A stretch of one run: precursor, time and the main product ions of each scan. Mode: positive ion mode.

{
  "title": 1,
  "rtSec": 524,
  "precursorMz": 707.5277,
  "peaks": [[705.4952, 11], [705.4545, 14], [531.3906, 13], [530.3795, 34], [475.3089, 21], [474.3135, 38], [418.2473, 35], [355.1361, 11], [282.1851, 10], [150.1259, 10], [124.0868, 10], [123.0965, 19], [122.0979, 100], [108.0750, 10]]
}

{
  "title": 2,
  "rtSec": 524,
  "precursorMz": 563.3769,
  "peaks": [[563.3712, 100], [561.4036, 29], [561.3774, 63], [560.3824, 19], [527.4144, 18], [525.4120, 22], [470.7170, 23], [315.1512, 19], [300.2277, 18], [281.3050, 18], [255.9099, 18], [237.9761, 18], [173.0770, 18], [121.0636, 17]]
}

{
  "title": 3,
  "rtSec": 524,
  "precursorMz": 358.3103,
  "peaks": [[358.3098, 100], [356.3103, 6], [344.2913, 9], [343.2847, 17], [342.2809, 23], [328.2633, 9], [315.2537, 5], [246.1807, 8], [245.1743, 7], [230.1524, 8], [202.1210, 9], [184.1111, 5], [147.1076, 6], [116.9407, 5]]
}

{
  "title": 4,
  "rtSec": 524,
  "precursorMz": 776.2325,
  "peaks": [[774.5954, 31], [773.5867, 48], [360.0277, 33], [357.0695, 73], [356.0703, 38], [355.0717, 100], [341.0179, 46], [299.0648, 37], [285.0117, 40], [281.0507, 42], [266.9987, 38], [223.0665, 37], [219.1765, 32], [207.0295, 29]]
}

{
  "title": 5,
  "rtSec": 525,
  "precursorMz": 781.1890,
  "peaks": [[781.1849, 100], [361.0213, 15], [357.0674, 13], [356.0678, 14], [355.0634, 16], [343.0080, 11], [341.0135, 16], [301.0593, 12], [299.0692, 14], [282.0502, 19], [266.9994, 15], [264.1348, 11], [122.0993, 17], [117.0934, 12]]
}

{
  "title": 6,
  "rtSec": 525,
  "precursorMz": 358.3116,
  "peaks": [[358.3103, 100], [343.2858, 21], [342.2793, 64], [328.3340, 5], [328.2578, 16], [313.2458, 8], [245.1781, 5], [244.1559, 7], [232.1659, 7], [231.1624, 10], [228.1441, 5], [209.9469, 5], [201.1587, 5], [135.0676, 5]]
}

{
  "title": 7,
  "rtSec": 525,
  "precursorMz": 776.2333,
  "peaks": [[773.5739, 35], [429.0885, 34], [356.0674, 63], [355.0689, 85], [342.0228, 37], [341.0166, 84], [299.0630, 99], [285.0095, 100], [283.0468, 43], [281.0498, 70], [225.0430, 42], [223.0633, 65], [219.1754, 39], [147.0679, 40]]
}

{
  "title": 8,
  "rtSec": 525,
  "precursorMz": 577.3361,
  "peaks": [[577.3406, 24], [575.3519, 25], [574.4323, 26], [535.3801, 30], [531.3885, 20], [410.1434, 27], [409.1453, 73], [286.6960, 22], [243.9570, 24], [242.9628, 27], [241.9601, 27], [240.9570, 100], [170.9381, 26], [168.9379, 29]]
}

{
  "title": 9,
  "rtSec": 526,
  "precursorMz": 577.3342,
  "peaks": [[577.3277, 26], [574.4386, 26], [537.4078, 19], [411.1405, 21], [410.1558, 21], [409.1468, 28], [242.9583, 46], [241.9576, 16], [240.9587, 100], [224.9454, 22], [222.9543, 26], [196.9449, 19], [186.9551, 35], [168.9387, 19]]
}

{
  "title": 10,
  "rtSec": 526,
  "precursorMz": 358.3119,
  "peaks": [[356.3104, 65], [343.2797, 70], [342.3983, 62], [342.2869, 100], [342.2653, 76], [316.1620, 73], [295.8737, 79], [260.1294, 69], [247.1192, 61], [245.1769, 61], [244.1714, 61], [229.1340, 63], [224.1483, 77], [199.1398, 70]]
}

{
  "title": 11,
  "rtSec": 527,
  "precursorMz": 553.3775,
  "peaks": [[551.6226, 40], [551.4073, 44], [551.3489, 36], [551.2729, 41], [550.6332, 100], [550.3279, 23], [549.6511, 26], [511.4151, 28], [497.2759, 26], [303.1274, 26], [298.3449, 28], [135.1138, 23], [109.1033, 24], [107.0786, 24]]
}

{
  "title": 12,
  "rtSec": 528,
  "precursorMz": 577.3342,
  "peaks": [[575.3663, 30], [539.4180, 22], [445.3578, 16], [429.2721, 15], [411.1460, 22], [410.1541, 25], [409.1450, 65], [382.1753, 16], [242.9537, 19], [240.9589, 100], [186.9460, 38], [176.9393, 16], [168.9362, 35], [97.1094, 20]]
}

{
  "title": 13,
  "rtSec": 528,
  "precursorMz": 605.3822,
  "peaks": [[603.4039, 100], [565.4606, 28], [539.3961, 31], [537.3890, 77], [519.3865, 28], [369.2199, 27], [310.3711, 28], [240.2718, 32], [203.1850, 33], [195.9953, 31], [169.0810, 33], [165.0781, 26], [149.0353, 28], [102.1386, 26]]
}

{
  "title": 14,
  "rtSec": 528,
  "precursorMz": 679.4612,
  "peaks": [[677.4788, 71], [677.1003, 59], [607.4045, 59], [537.4159, 96], [495.1508, 65], [455.1866, 100], [439.2180, 59], [415.3988, 76], [401.2628, 65], [233.2316, 71], [140.0913, 67], [136.1106, 75], [123.1065, 64], [117.0397, 83]]
}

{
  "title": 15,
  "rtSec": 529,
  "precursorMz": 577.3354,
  "peaks": [[577.3340, 24], [539.4147, 23], [535.3985, 24], [411.1451, 21], [409.1454, 47], [272.8158, 21], [242.9574, 64], [241.9611, 33], [240.9603, 100], [222.9484, 38], [203.0121, 20], [186.9483, 38], [170.9355, 29], [168.9366, 44]]
}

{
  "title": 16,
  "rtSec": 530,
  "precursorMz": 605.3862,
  "peaks": [[603.4849, 18], [603.4014, 41], [602.8662, 17], [566.4280, 18], [539.4912, 15], [539.4019, 19], [539.3466, 16], [538.3966, 43], [537.3945, 100], [536.4431, 22], [417.2222, 16], [398.2545, 19], [193.7923, 19], [98.9832, 16]]
}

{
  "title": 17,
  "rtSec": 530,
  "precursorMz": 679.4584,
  "peaks": [[679.4551, 100], [677.4465, 35], [676.4509, 16], [567.3157, 17], [551.3232, 25], [537.3998, 13], [512.2583, 16], [495.2634, 16], [468.4051, 12], [459.3391, 14], [396.3107, 12], [371.2398, 14], [249.0631, 12], [150.1356, 15]]
}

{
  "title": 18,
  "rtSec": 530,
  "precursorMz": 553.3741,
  "peaks": [[551.6147, 39], [551.3667, 61], [551.3506, 63], [550.6276, 100], [513.4070, 41], [478.4512, 33], [445.3658, 38], [348.1862, 33], [337.2874, 32], [313.1693, 33], [280.9990, 40], [219.2322, 34], [111.1198, 32], [83.9744, 32]]
}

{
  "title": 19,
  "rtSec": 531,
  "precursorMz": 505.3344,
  "peaks": [[505.3387, 100], [503.4175, 18], [488.1162, 14], [467.3297, 18], [251.1622, 14], [231.1873, 14], [175.0540, 13], [166.8137, 19], [165.1214, 15], [164.1535, 14], [162.1427, 15], [157.0463, 14], [155.1218, 13], [107.0869, 14]]
}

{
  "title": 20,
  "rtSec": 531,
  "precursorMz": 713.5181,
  "peaks": [[713.5177, 100], [670.4074, 43], [670.3934, 42], [669.4478, 72], [669.4350, 53], [535.2846, 44], [507.3102, 39], [401.7530, 39], [270.2312, 40], [228.1372, 39], [198.1020, 39], [183.1695, 42], [173.1134, 39], [164.1485, 41]]
}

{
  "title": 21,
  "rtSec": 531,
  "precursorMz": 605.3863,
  "peaks": [[603.4045, 22], [603.3977, 27], [602.7091, 22], [563.4228, 22], [539.3771, 33], [538.3940, 29], [537.3895, 100], [427.4716, 18], [408.3059, 17], [264.1315, 17], [221.0927, 17], [211.0354, 18], [160.0838, 25], [122.0992, 18]]
}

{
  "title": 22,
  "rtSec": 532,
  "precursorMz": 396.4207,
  "peaks": [[396.4196, 100], [394.2093, 10], [379.3012, 9], [340.3531, 20], [300.2376, 12], [299.0662, 11], [284.2952, 13], [281.1926, 10], [223.1216, 9], [212.1530, 11], [131.1663, 11], [130.1617, 19], [130.0813, 9], [130.0631, 11]]
}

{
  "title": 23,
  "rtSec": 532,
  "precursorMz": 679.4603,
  "peaks": [[679.4550, 100], [677.4516, 27], [591.2186, 17], [537.3947, 28], [511.2460, 19], [510.2643, 14], [509.2891, 16], [411.7396, 15], [386.0601, 15], [308.2043, 14], [176.1406, 16], [127.1493, 16], [120.0560, 16], [90.9285, 14]]
}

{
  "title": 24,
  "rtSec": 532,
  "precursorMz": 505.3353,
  "peaks": [[505.3336, 100], [503.4275, 38], [502.3494, 22], [483.2826, 28], [467.3318, 27], [453.3439, 21], [296.1992, 27], [273.1608, 22], [272.2504, 21], [220.2088, 28], [168.0034, 27], [152.9973, 21], [137.1341, 21], [135.1139, 22]]
}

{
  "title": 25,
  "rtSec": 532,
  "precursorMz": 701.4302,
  "peaks": [[701.4299, 69], [647.3725, 44], [646.3662, 92], [645.3649, 91], [644.3577, 100], [629.3314, 36], [626.3560, 29], [602.3157, 28], [590.3037, 51], [589.3009, 49], [581.5316, 27], [537.3851, 36], [383.1353, 54], [185.0789, 29]]
}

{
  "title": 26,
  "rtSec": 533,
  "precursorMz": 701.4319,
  "peaks": [[701.4310, 20], [664.3386, 11], [646.3676, 41], [645.3611, 100], [644.3625, 33], [630.3080, 10], [629.3320, 12], [627.3616, 9], [601.3013, 14], [590.3062, 21], [589.3002, 37], [537.3889, 18], [439.2056, 23], [383.1450, 15]]
}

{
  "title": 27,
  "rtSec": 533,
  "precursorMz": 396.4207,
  "peaks": [[396.4235, 100], [341.3574, 16], [340.3554, 15], [284.2946, 14], [281.2430, 18], [228.8363, 13], [199.1385, 14], [197.1398, 16], [147.1221, 16], [130.1518, 16], [123.1220, 14], [121.0986, 13], [114.0893, 13], [95.0839, 14]]
}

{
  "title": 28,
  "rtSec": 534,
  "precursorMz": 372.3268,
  "peaks": [[372.3270, 100], [361.7074, 18], [357.2951, 35], [356.2928, 42], [311.1713, 32], [284.2550, 19], [246.1725, 20], [245.1805, 23], [213.0907, 23], [207.1506, 22], [192.1391, 19], [183.1025, 18], [148.0893, 18], [104.9170, 20]]
}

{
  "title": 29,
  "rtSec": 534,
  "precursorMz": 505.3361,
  "peaks": [[505.3332, 100], [503.4354, 24], [502.7532, 17], [469.7890, 15], [406.3302, 17], [402.2763, 16], [384.2873, 15], [311.2731, 15], [167.9959, 18], [165.0731, 16], [160.1092, 14], [157.0690, 17], [142.0606, 15], [98.1001, 15]]
}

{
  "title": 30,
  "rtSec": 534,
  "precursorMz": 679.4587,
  "peaks": [[679.4578, 100], [677.4742, 45], [676.4417, 26], [665.9195, 22], [664.7593, 15], [571.3590, 16], [514.1522, 17], [508.6611, 16], [495.2590, 34], [378.2520, 25], [251.1216, 17], [216.1083, 15], [133.0882, 16], [122.0555, 25]]
}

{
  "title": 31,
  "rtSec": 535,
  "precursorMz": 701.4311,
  "peaks": [[701.4343, 58], [699.4447, 47], [646.3666, 77], [645.3639, 100], [644.3513, 67], [589.3034, 75], [537.3983, 30], [439.1992, 28], [383.1326, 24], [338.3450, 21], [291.1109, 20], [281.0527, 22], [228.1465, 32], [208.8498, 21]]
}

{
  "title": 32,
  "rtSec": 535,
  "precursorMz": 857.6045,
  "peaks": [[854.5971, 14], [853.5591, 15], [758.5087, 22], [757.5104, 46], [756.5004, 79], [755.4970, 100], [754.0856, 12], [753.4871, 16], [743.4850, 16], [727.5082, 21], [701.1700, 12], [685.3862, 12], [537.4023, 16], [477.0640, 14]]
}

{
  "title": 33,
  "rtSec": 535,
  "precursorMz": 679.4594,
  "peaks": [[679.4582, 100], [677.4485, 43], [659.0753, 17], [538.3781, 26], [537.3779, 24], [482.3953, 17], [340.3835, 21], [204.1338, 17], [179.1249, 18], [168.9982, 18], [137.1342, 18], [122.0972, 16], [120.0583, 29], [95.0859, 17]]
}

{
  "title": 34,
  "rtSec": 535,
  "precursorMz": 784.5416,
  "peaks": [[696.1198, 18], [607.3722, 16], [583.3622, 15], [570.4553, 17], [553.3911, 16], [551.3221, 27], [495.2529, 19], [448.3703, 15], [327.1813, 16], [260.1714, 15], [137.1039, 15], [123.0987, 15], [122.0975, 100], [108.0862, 24]]
}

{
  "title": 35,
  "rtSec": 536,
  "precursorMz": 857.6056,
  "peaks": [[857.5984, 22], [854.6000, 14], [853.5796, 14], [814.5719, 21], [813.5803, 13], [785.5888, 14], [760.0323, 13], [757.5059, 32], [756.5040, 59], [755.4965, 100], [727.4929, 20], [683.3969, 13], [537.3854, 16], [262.2235, 11]]
}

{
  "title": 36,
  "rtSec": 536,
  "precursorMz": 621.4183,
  "peaks": [[621.4166, 70], [580.3418, 15], [579.3331, 42], [578.3340, 13], [577.3301, 23], [411.1447, 14], [410.1552, 16], [409.1465, 32], [398.1510, 16], [244.9535, 14], [242.9566, 56], [240.9612, 100], [170.9356, 14], [168.9389, 20]]
}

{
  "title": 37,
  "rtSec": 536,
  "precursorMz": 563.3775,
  "peaks": [[563.3743, 100], [561.4310, 13], [561.3929, 23], [554.3464, 11], [551.8749, 12], [523.4185, 10], [523.3893, 12], [522.3813, 17], [461.3716, 9], [460.2308, 9], [330.2411, 10], [330.0096, 10], [282.3052, 11], [139.1459, 10]]
}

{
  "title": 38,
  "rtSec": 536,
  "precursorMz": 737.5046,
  "peaks": [[737.4951, 100], [735.4866, 45], [735.1640, 28], [734.5336, 43], [721.0720, 27], [664.4663, 46], [537.3892, 38], [515.4614, 30], [497.3454, 30], [495.2836, 28], [285.1749, 30], [282.2115, 31], [158.9632, 28], [95.0877, 29]]
}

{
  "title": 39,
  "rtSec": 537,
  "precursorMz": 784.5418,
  "peaks": [[782.8678, 11], [781.5358, 18], [780.4362, 13], [714.8486, 11], [607.3839, 27], [567.2935, 11], [559.3011, 12], [540.0121, 11], [537.3913, 13], [537.3052, 12], [361.2152, 12], [331.2111, 12], [123.0936, 12], [122.0982, 100]]
}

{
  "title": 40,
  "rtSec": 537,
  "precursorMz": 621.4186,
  "peaks": [[621.4182, 100], [579.3226, 17], [578.3412, 23], [577.3266, 21], [577.3206, 32], [454.2096, 14], [411.1459, 41], [410.1476, 15], [409.1495, 29], [242.9561, 40], [240.9613, 67], [222.9426, 15], [186.9515, 15], [170.9349, 18]]
}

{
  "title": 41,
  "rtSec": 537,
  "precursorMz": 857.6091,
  "peaks": [[857.6048, 30], [813.5698, 17], [786.6023, 16], [757.4919, 20], [756.5042, 78], [755.4947, 100], [754.4689, 21], [753.4831, 33], [753.0080, 16], [727.5124, 18], [701.2654, 16], [635.3976, 26], [398.2708, 16], [208.1401, 18]]
}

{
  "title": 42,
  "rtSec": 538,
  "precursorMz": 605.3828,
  "peaks": [[603.4749, 83], [603.4067, 74], [561.4078, 77], [540.3643, 54], [538.3962, 66], [537.3915, 100], [505.1214, 52], [445.3625, 49], [439.2221, 93], [343.1876, 52], [276.1655, 61], [233.1833, 67], [129.9877, 70], [122.0951, 49]]
}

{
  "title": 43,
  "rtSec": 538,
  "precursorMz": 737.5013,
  "peaks": [[737.4993, 100], [735.4714, 29], [734.4717, 20], [734.1660, 18], [720.4798, 22], [715.4722, 19], [699.4349, 26], [689.4726, 19], [647.4067, 19], [491.2750, 23], [481.2904, 20], [400.7650, 19], [158.9640, 21], [130.0883, 28]]
}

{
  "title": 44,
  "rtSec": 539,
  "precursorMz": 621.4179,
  "peaks": [[621.4186, 100], [580.4865, 19], [578.3387, 29], [578.3267, 20], [577.3284, 36], [411.1466, 23], [409.1455, 47], [311.2962, 18], [259.9308, 17], [242.9583, 67], [240.9593, 99], [199.1008, 17], [170.9346, 23], [129.9892, 27]]
}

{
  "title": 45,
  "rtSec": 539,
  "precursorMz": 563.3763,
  "peaks": [[563.3732, 100], [561.4694, 24], [561.4026, 41], [525.4145, 11], [523.3865, 25], [521.3909, 13], [515.3216, 17], [497.2880, 11], [457.2897, 11], [366.9841, 12], [357.1379, 12], [314.0850, 12], [310.3129, 22], [158.9654, 12]]
}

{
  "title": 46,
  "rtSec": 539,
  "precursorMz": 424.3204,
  "peaks": [[424.3185, 100], [322.2143, 15], [312.2373, 17], [290.2592, 16], [274.1917, 16], [263.2399, 20], [244.8066, 15], [239.1657, 16], [238.1265, 16], [219.1854, 17], [215.1467, 19], [206.0949, 19], [149.0912, 15], [109.1025, 17]]
}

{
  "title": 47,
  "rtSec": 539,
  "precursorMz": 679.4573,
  "peaks": [[679.4647, 100], [677.9421, 21], [677.4743, 37], [676.9454, 22], [655.6718, 19], [606.3836, 16], [596.4039, 18], [549.3254, 16], [511.2719, 16], [438.1922, 16], [342.1815, 18], [186.1068, 20], [149.0912, 17], [120.0518, 19]]
}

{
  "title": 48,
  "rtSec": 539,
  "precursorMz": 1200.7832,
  "peaks": [[1200.7762, 100], [1198.7499, 13], [1197.7469, 19], [921.6001, 22], [783.1690, 10], [685.4384, 11], [619.2838, 11], [556.8895, 11], [539.4160, 12], [538.3965, 15], [537.3911, 32], [352.9079, 11], [219.1734, 12], [216.9165, 13]]
}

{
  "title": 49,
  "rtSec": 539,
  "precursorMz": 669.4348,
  "peaks": [[669.4318, 100], [667.3755, 38], [667.1063, 42], [641.0010, 32], [584.8679, 37], [538.4088, 44], [403.1989, 39], [311.3038, 61], [308.0894, 32], [283.2674, 59], [226.0568, 31], [137.1016, 30], [136.1176, 42], [135.1233, 38]]
}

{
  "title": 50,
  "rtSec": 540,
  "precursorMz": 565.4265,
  "peaks": [[565.4325, 36], [563.8666, 13], [563.3697, 100], [562.3977, 11], [526.3904, 12], [521.3797, 16], [507.8261, 15], [495.3411, 11], [310.3129, 19], [282.2830, 11], [226.9531, 33], [158.9612, 17], [124.1199, 12], [122.0938, 12]]
}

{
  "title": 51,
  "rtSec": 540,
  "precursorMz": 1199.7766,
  "peaks": [[1199.7731, 100], [1197.7659, 19], [1178.0730, 10], [787.4686, 10], [729.2856, 11], [685.4309, 10], [676.3361, 9], [551.3232, 8], [538.3910, 9], [537.4124, 11], [537.3832, 16], [510.8355, 9], [219.1709, 14], [94.0735, 8]]
}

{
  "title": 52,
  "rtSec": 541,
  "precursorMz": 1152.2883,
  "peaks": [[1152.2795, 100], [1122.8162, 23], [371.1092, 37], [358.0761, 31], [357.0706, 35], [357.0508, 59], [356.0627, 30], [355.0686, 59], [299.0618, 34], [285.0122, 26], [284.0500, 22], [281.0521, 48], [267.0012, 41], [229.0408, 23]]
}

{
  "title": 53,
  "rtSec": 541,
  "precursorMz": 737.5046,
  "peaks": [[735.4810, 98], [735.1638, 75], [734.5031, 80], [699.4333, 73], [685.4169, 78], [568.3700, 90], [496.2585, 77], [493.3233, 87], [479.2833, 100], [331.1821, 73], [307.2094, 78], [185.1223, 88], [180.1011, 82], [97.0639, 75]]
}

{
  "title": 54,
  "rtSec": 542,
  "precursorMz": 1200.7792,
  "peaks": [[1200.7751, 100], [1197.7784, 16], [921.6143, 9], [664.5745, 7], [563.2192, 11], [537.3913, 17], [418.9274, 9], [415.1638, 8], [259.1676, 8], [220.1765, 8], [219.1732, 21], [198.0882, 8], [115.0736, 8], [86.9738, 7]]
}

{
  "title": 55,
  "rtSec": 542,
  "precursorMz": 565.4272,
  "peaks": [[565.4336, 57], [563.6733, 16], [563.3745, 100], [523.4147, 20], [490.3263, 16], [441.2133, 12], [438.7673, 13], [389.0894, 13], [363.2761, 11], [283.2827, 12], [237.2336, 12], [205.1132, 11], [184.8809, 11], [122.0928, 13]]
}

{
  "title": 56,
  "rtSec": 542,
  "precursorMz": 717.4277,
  "peaks": [[717.4199, 17], [714.4396, 17], [692.7527, 14], [555.4156, 14], [498.2795, 49], [497.2762, 100], [388.9009, 12], [321.0792, 13], [302.2242, 12], [278.1541, 15], [228.1491, 15], [189.1410, 15], [151.1110, 17], [140.1055, 13]]
}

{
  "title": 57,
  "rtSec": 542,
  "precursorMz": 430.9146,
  "peaks": [[429.3240, 100], [428.3450, 38], [428.2832, 53], [398.3420, 46], [359.3643, 36], [343.1795, 32], [280.1992, 38], [227.1533, 33], [226.9531, 40], [202.0887, 36], [175.1227, 34], [174.0918, 32], [170.0971, 31], [158.9686, 60]]
}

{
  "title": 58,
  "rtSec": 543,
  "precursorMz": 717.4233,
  "peaks": [[717.4205, 32], [698.9954, 15], [554.3890, 15], [499.2876, 17], [498.2780, 40], [497.2770, 100], [461.2822, 14], [441.2164, 17], [368.3504, 15], [242.9310, 22], [193.1568, 15], [190.1606, 18], [158.9717, 16], [151.1142, 28]]
}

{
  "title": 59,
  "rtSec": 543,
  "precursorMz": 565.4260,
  "peaks": [[565.4249, 100], [563.3699, 80], [562.3723, 22], [532.6700, 18], [525.4645, 15], [434.2781, 22], [310.2937, 15], [296.2304, 15], [282.2861, 18], [226.9533, 52], [216.1727, 15], [209.1606, 15], [158.9700, 18], [51.9952, 19]]
}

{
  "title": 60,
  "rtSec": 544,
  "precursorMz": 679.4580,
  "peaks": [[679.4669, 100], [677.4465, 23], [650.0679, 24], [552.3290, 21], [526.2997, 21], [512.3171, 26], [439.2078, 41], [437.7425, 20], [399.1211, 24], [345.2257, 24], [341.0358, 20], [308.1174, 21], [151.1274, 21], [150.1300, 34]]
}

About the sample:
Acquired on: maXis
Study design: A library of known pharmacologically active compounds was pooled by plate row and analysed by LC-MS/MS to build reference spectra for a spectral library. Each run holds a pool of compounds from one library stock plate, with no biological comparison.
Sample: dose: 10 µM; run type: standard; extract: methanol
Project: NIH Pharmacologically Active Library
